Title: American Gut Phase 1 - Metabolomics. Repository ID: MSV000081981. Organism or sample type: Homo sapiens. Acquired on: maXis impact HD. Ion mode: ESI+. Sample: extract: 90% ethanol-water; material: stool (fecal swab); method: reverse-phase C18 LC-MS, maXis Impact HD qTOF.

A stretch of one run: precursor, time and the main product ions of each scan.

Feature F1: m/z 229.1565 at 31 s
96.0803 77
142.0891 173
145.9266 42
153.0558 47
159.9573 70
180.9925 80
181.0381 73
186.9556 164
204.9603 152
229.1557 1000

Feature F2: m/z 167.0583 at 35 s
83.9403 23
84.9581 129
85.1000 25
102.9716 33
110.0100 34
116.9670 21
120.0790 32
124.0510 184
125.9860 67
143.9977 187
149.0399 24
149.1121 19
150.0308 24
158.9608 29
167.0569 1000

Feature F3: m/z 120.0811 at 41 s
78.9846 72
84.9629 42
103.0542 101
118.0860 30
120.0828 1000

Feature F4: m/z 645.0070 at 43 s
81.0346 216
244.9783 159
365.8130 176
375.3109 187
384.0272 131
386.8862 148
440.9437 91
500.8184 125
554.9365 199
585.8434 131
603.6245 170
607.1877 148
622.0179 97
635.0597 97
645.0162 1000

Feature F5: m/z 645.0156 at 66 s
83.0225 379
219.0854 218
229.1211 311
296.9995 230
359.1498 287
454.8582 299
487.8350 195
491.9431 299
492.8452 276
534.1519 241
548.3080 287
557.7921 230
570.5397 299
587.8928 207
589.3348 207
601.7359 311
606.4678 724
610.6752 218
617.9534 195
626.7668 311
643.1544 184
645.0078 1000

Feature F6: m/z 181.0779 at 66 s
90.9468 382
113.9630 250
131.9730 426
138.0664 1000
141.9600 397
146.0342 530

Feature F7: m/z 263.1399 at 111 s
86.1013 55
127.0418 34
152.0960 34
156.9994 57
213.9273 37
231.1323 48
239.9453 23
241.0855 47
242.0539 42
246.1295 25
260.9757 48
261.1331 1000
263.1365 124

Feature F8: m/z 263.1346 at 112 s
87.0438 63
135.8480 92
172.9523 58
190.9723 76
238.8509 71
239.1114 55
245.0807 45
246.9431 74
251.8536 63
251.9794 74
261.1307 1000

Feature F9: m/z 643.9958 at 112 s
178.0620 420
322.8656 380
369.6786 320
396.1043 520
462.2614 1000
484.8002 620
540.0375 320
546.7380 860
552.5481 580
560.9364 580
596.9933 460
602.0154 720
610.1873 480
619.9223 440
624.9851 340
641.0144 600

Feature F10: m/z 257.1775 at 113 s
84.9618 30
89.0599 252
133.0851 224
134.0941 53
151.0968 73
152.1082 36
177.0365 37
177.1126 31
180.0625 50
195.1267 48
222.1466 37
239.1143 31
239.1503 1000
240.1331 28
240.1544 31
240.2316 44
240.2699 26
250.9380 25

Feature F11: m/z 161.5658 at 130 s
91.0239 327
100.9891 266
117.0396 212
117.0705 195
119.0023 230
126.0434 832
133.0118 398
135.0507 336
137.0188 319
139.0518 770
139.9834 611
142.9894 195
148.0600 1000

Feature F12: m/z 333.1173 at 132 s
84.9585 34
88.0747 38
149.0613 38
151.0805 55
159.0924 38
159.9672 32
163.0269 50
191.1170 34
197.0870 35
197.9893 34
207.0517 52
234.9440 35
250.9393 35
253.0439 26
257.0273 29
257.1037 44
263.9957 30
264.0566 46
275.1128 122
277.0911 32
277.1167 38
279.9638 49
316.9241 30
333.1174 1000

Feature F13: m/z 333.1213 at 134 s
95.0932 691
133.0882 782
142.0744 582
149.0596 546
149.9724 546
151.0829 1000
175.0972 618
178.0084 400
186.8843 382
189.0624 636
208.0882 491
218.9942 327
229.9243 418
248.8433 382
252.0292 436
259.0110 309
263.0198 345
274.1546 436
275.1084 418
276.8841 491
280.0017 400
280.9319 436
287.0027 291
290.0011 509
296.1122 382
307.9373 454
314.1105 327
315.2225 564
326.9113 364
331.1100 509
331.2101 345

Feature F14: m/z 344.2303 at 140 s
84.9638 28
89.0618 263
131.0687 39
133.0865 523
134.0859 65
176.0943 47
177.0934 128
177.1119 147
214.1225 30
218.7925 32
220.0922 46
221.1417 81
223.0296 47
232.1059 42
249.0288 67
255.0978 44
265.1680 68
274.0570 49
274.8936 44
279.0122 37
283.1804 39
297.1249 42
302.0728 42
312.8868 89
324.8915 37
325.8934 28
326.7018 30
327.1378 121
327.1997 1000
328.2121 256
340.0577 40

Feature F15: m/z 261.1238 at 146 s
105.0680 98
121.0640 75
136.9365 63
142.9502 66
165.0071 57
207.9691 66
210.1547 86
215.9478 129
224.0723 49
227.7653 60
233.0077 78
241.0211 92
243.1153 66
246.1263 95
261.1274 1000

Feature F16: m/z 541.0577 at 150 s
92.0477 38
106.0522 24
108.8621 31
109.0444 33
156.0126 784
157.0139 27
158.0020 26
189.0962 27
239.0378 31
241.0455 38
269.1718 36
271.0321 1000
272.0327 120
273.0303 166
274.0168 27
275.0201 31
326.9869 23
340.0567 26
344.9904 24
348.0962 39
352.8554 26
363.0082 49
365.0056 26
395.1635 26
416.0230 35
424.1900 37
434.9687 35
451.0459 25
461.2185 23
479.0751 23
480.9327 23
499.0762 34
507.5057 32
514.0543 32
517.5661 28
539.0323 25

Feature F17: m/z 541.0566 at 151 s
108.0427 38
116.0319 26
156.0125 411
156.1471 28
157.0122 62
164.9271 27
179.0331 31
189.0905 24
204.9305 45
214.1636 29
231.0133 40
234.0513 52
236.9476 46
244.0860 24
250.0036 22
250.0741 44
257.1214 26
268.1156 36
271.0320 1000
272.0373 100
273.0260 58
287.1589 33
293.0185 31
308.0206 29
345.0003 82
355.1777 31
363.0124 28
376.9482 31
387.0634 26
419.1372 26
419.7868 22
438.6604 27
474.9482 26
495.4308 41
506.2364 25
513.3605 38

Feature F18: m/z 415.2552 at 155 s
87.0460 62
89.0602 638
90.0652 69
133.0867 859
134.0887 46
154.9822 38
177.1121 387
178.1120 75
181.0966 49
197.0487 46
203.0988 54
217.1379 46
256.1125 38
265.1654 36
266.1662 41
274.8468 41
277.0964 34
290.9134 41
291.0758 38
323.8448 39
327.1933 51
328.1057 33
340.8408 39
346.9939 52
353.1807 30
371.2351 75
375.0976 61
377.8772 46
399.1866 39
400.2119 49
402.3464 31
405.7397 30
408.9849 30
412.2231 34
413.2698 67
415.2565 1000

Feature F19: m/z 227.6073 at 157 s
123.0845 114
145.0139 200
151.0103 137
159.9679 189
161.0595 183
164.0292 217
177.0181 137
181.0911 143
181.9546 194
183.0749 388
191.1062 160
199.0390 166
202.0330 234
205.0401 171
205.0930 1000
205.7749 109
206.0920 286
206.1506 103
206.7717 97
207.0517 286
213.0436 223

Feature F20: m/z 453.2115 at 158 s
86.0991 15
259.0111 18
370.9903 10
393.2117 153
395.2169 15
419.0658 13
431.0646 12
435.1910 11
450.2817 11
451.1530 26
451.2142 1000
453.2120 115

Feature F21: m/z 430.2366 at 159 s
87.0425 39
89.0602 476
91.0642 35
100.0225 37
103.0372 138
107.0743 31
112.0588 33
131.0713 133
133.0847 537
147.0610 43
171.1037 39
177.1118 183
185.1246 33
191.1026 28
194.1125 23
216.1084 28
221.1394 188
235.0488 37
235.1205 65
237.0548 37
254.9608 31
265.1789 43
271.0925 27
309.1838 75
327.1835 33
337.7495 53
367.0948 30
372.2250 30
383.2474 58
386.2068 45
392.9307 28
397.2395 28
415.1993 60
415.2572 1000
416.2480 69
430.2338 49

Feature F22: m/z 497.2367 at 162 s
116.0598 120
159.0422 55
219.0523 85
220.0403 55
259.1111 107
261.1100 68
293.2047 46
294.8407 96
320.9290 55
377.0795 60
379.2895 52
381.0833 71
383.1647 104
390.4238 85
396.8194 66
400.9210 74
452.9465 90
454.8516 52
464.9818 63
476.8975 46
478.8218 49
481.1597 101
494.1628 46
495.2382 55
497.2380 1000

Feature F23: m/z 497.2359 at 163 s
88.1144 57
123.0779 85
170.9228 77
190.9510 67
191.9918 80
203.0193 80
207.0556 87
223.9767 62
245.0750 82
261.1112 49
324.1198 44
344.9654 49
345.1351 54
361.8913 72
361.9618 49
392.0820 54
395.8394 82
403.0226 69
424.6920 41
431.9888 77
435.0927 57
437.2313 175
439.2263 51
440.9117 51
441.0302 46
450.7850 57
461.0991 44
465.1863 49
466.0475 82
471.7390 59
473.1467 41
492.5941 103
495.2389 550
497.2347 1000

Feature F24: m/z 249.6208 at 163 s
75.0460 603
100.9958 515
129.0219 588
136.9198 485
145.0154 338
157.0142 324
163.0270 309
174.0767 529
177.0727 279
181.0340 353
189.0421 1000
190.0458 353
191.0727 309
194.9323 265
196.0492 471
204.1081 279
205.0930 397
207.0567 529
209.0122 353
217.0910 294
221.9168 735
225.0684 412
227.1183 353
233.0722 368
234.1640 397
238.0486 368
239.0927 426
240.1150 353

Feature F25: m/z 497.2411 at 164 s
115.0535 20
146.9724 10
225.1016 12
230.9467 15
235.8873 16
252.9479 16
261.1132 20
264.7583 10
301.1150 17
316.0239 13
323.0304 12
333.1015 13
336.9789 10
367.9456 24
383.0703 18
387.1073 13
407.1898 21
411.1755 16
437.2328 116
439.2251 13
460.1326 22
461.3142 12
466.0016 10
494.8780 13
495.2420 1000
495.4456 20
497.2368 147

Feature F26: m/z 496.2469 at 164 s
134.0907 30
177.0966 46
185.0490 47
185.9257 58
214.0876 40
223.1060 40
246.9869 37
271.0808 47
274.9733 33
286.9774 53
300.1938 49
310.0307 37
316.1422 39
327.0791 46
331.1619 88
357.2273 46
358.0812 60
375.0217 58
379.0613 33
382.7446 44
386.9984 37
392.9028 49
395.0388 30
426.9341 33
433.9230 39
435.4724 55
437.2386 675
438.2381 35
438.3371 63
439.2353 33
440.8115 58
445.4407 44
447.7383 30
462.0867 56
486.7451 46
496.2433 1000

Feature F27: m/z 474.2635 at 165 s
89.0598 553
103.0402 148
131.0766 33
133.0856 291
177.1143 148
179.0127 41
179.1164 37
213.1317 37
221.1378 138
225.1182 34
235.9565 34
239.1590 34
265.1701 75
266.1625 54
273.0323 31
279.1759 32
309.0517 31
309.1872 46
325.2100 39
327.2072 47
353.2200 36
368.8658 34
371.2224 107
388.8545 37
395.9024 31
405.0422 46
408.4576 37
408.9139 31
415.2489 65
429.2415 52
435.8077 33
447.9749 38
453.5280 39
459.2798 1000
460.2911 128
471.3451 42

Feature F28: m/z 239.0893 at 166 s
89.0508 83
117.1030 112
119.0498 69
154.0708 83
195.1253 89
203.0599 89
207.0902 69
214.9790 86
239.0920 1000

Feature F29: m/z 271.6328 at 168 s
89.0584 115
107.0855 63
145.0171 75
161.0607 147
163.0292 83
172.1007 107
172.9127 79
177.1122 139
181.0347 87
183.0777 206
189.0359 198
194.9980 103
206.0847 95
207.0546 270
215.0946 63
218.0983 294
218.2448 143
227.1043 115
232.9330 123
233.0706 190
249.1210 1000
251.0797 448
262.0420 107
267.1225 95
267.3199 119

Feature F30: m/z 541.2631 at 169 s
123.0557 33
124.9532 40
206.0858 37
212.8552 20
218.0360 26
229.9285 32
255.9983 53
269.1218 30
307.9609 31
323.9519 31
328.8647 32
346.8712 25
348.1883 24
355.2013 20
365.1474 31
382.0722 25
386.2480 45
396.9556 30
401.8559 34
410.9562 25
438.7231 40
442.7161 20
454.9238 30
456.4434 42
481.2680 142
482.2661 23
482.4417 21
483.2633 26
493.9196 26
500.1931 24
518.3149 36
531.8129 24
539.1556 23
539.2013 38
539.2686 1000
541.2690 540
